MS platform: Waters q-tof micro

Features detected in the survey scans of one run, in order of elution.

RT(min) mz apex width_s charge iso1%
9.76 1037.986 1.4e3 3 - -
9.77 369.353 1.1e4 3 1 31
9.77 885.783 2.7e3 3 1 46
9.77 301.140 1.5e3 1 - -
9.77 864.857 3.8e3 3 1 77
9.78 1033.029 2.1e3 3 1 71
9.79 1155.108 2.6e3 1 1 103
9.79 181.037 1.6e3 5 - -
9.80 1130.092 3.4e3 3 - -
9.80 1151.031 1.4e3 4 - -
9.81 1129.090 4.8e3 3 - -
9.81 1134.038 1.6e3 3 1 107
9.81 362.927 1.4e3 4 - -
9.81 1150.014 1.9e3 2 - -
9.81 1131.095 1.8e3 2 - -
9.82 1103.073 3.3e3 1 1 79
9.82 1108.027 1.4e3 3 1 64
9.88 362.925 1.6e3 2 - -
9.90 1061.059 1.6e3 3 1 73
9.91 722.512 2.2e3 16 - -
9.91 326.379 1.6e3 7 - -
9.91 1066.023 1.5e3 2 - -
9.92 369.353 5.7e3 3 1 29
9.93 892.889 3.1e3 2 1 58
9.93 913.814 1.5e3 2 - -
9.95 362.927 1.7e3 6 - -
9.96 664.449 1.9e3 2 - -
